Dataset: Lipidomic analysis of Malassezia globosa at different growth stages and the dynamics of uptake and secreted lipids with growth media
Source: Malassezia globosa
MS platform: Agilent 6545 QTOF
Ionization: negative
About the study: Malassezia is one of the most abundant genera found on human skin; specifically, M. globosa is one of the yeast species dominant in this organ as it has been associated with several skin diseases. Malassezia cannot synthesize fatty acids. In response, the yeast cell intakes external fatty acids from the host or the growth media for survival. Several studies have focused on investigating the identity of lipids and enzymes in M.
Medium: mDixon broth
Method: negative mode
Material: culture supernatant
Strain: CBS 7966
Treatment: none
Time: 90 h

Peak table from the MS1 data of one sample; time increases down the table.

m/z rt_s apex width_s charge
232.013 1185 1.4e3 8 -
219.050 1185 1.7e3 6 -
186.007 1185 1.6e3 7 -
291.051 1185 9.9e2 5 -
105.017 1186 1.2e3 2 -
457.300 1186 1.1e3 9 -
312.173 1186 9.3e2 5 -
297.154 1186 1.1e3 8 -
543.318 1186 1.1e3 6 -
119.025 1187 9.5e2 4 -
321.212 1187 9.4e2 5 -
490.318 1188 9.1e2 2 -
415.319 1189 1.5e3 20 -
1028.872 1189 9.1e2 15 -
694.639 1190 1.4e3 5 -
133.009 1190 2.4e3 3 -
730.621 1190 1.4e3 15 1
1175.779 1191 1.3e3 43 -
144.052 1192 9.6e2 6 -
206.014 1192 1.0e3 4 -
513.328 1193 9.5e2 8 -
235.022 1193 1.1e3 13 -
116.928 1194 1.5e3 3 -
223.029 1195 2.0e3 6 -
165.041 1196 2.3e3 5 -
313.079 1197 1.8e3 7 -
415.323 1197 1.6e3 13 -
156.014 1197 1.5e3 3 -
725.645 1198 1.1e3 3 -
309.175 1198 1.1e3 3 -
128.002 1198 1.0e3 11 -
189.022 1198 9.5e2 10 -
118.996 1199 1.6e3 2 -
326.189 1199 1.4e3 2 -
458.317 1199 1.0e3 10 -
747.618 1199 1.0e3 39 -
248.969 1199 9.5e2 3 -
415.318 1199 1.0e3 4 -
204.995 1200 1.4e3 3 -
202.997 1200 9.8e2 4 -
503.321 1201 9.8e2 7 -
162.007 1201 9.7e2 2 -
186.956 1201 9.5e2 3 -
756.627 1202 1.1e3 15 -
235.023 1202 1.1e3 3 -
128.002 1202 1.3e3 7 -
559.329 1202 9.3e2 17 -
132.014 1203 1.4e3 2 -
139.007 1204 1.7e3 4 -
201.023 1204 1.3e3 3 -
415.322 1205 1.1e3 4 -
147.009 1205 1.8e3 4 -
558.331 1205 1.0e3 13 -
249.021 1206 9.7e2 5 -
490.317 1206 1.3e3 5 1
202.020 1207 1.7e3 5 -
175.021 1207 9.6e2 5 -
825.631 1208 1.1e3 10 -
462.314 1208 9.9e2 10 -
146.012 1209 1.5e3 21 -
457.301 1209 1.1e3 6 -
443.320 1209 1.0e3 4 -
143.901 1210 2.3e3 38 -
233.030 1210 9.8e2 6 -
826.631 1210 9.4e2 31 -
149.005 1210 1.4e3 3 -
175.874 1211 9.9e2 6 -
248.972 1212 1.1e3 3 -
532.320 1213 9.6e2 23 -
593.132 1214 1.1e3 4 -
503.322 1214 9.1e2 12 -
559.327 1214 1.2e3 15 -
982.990 1215 1.4e3 26 -
157.012 1215 1.3e3 5 -
457.301 1215 1.0e3 7 -
607.460 1215 1.0e3 6 -
219.029 1215 9.8e2 2 -
144.052 1215 9.2e2 4 -
145.049 1216 1.3e3 11 -
453.290 1216 1.1e3 4 -
490.317 1217 1.0e3 8 -
129.021 1217 1.7e3 6 -
429.304 1217 1.3e3 21 -
559.318 1220 9.6e2 2 -
530.321 1220 2.0e3 29 -
203.016 1221 2.1e3 3 -
174.007 1221 1.5e3 15 -
191.016 1221 1.5e3 7 -
335.013 1221 1.0e3 10 -
157.014 1222 1.6e3 7 -
142.925 1222 1.1e3 6 -
490.315 1223 1.3e3 13 1
162.007 1223 1.1e3 18 -
513.328 1223 1.2e3 12 -
172.831 1223 9.7e2 5 -
460.315 1224 2.2e3 20 -
207.010 1224 9.7e2 4 -
461.330 1224 1.4e3 9 -
415.320 1225 1.8e3 19 -
206.014 1225 1.1e3 12 -
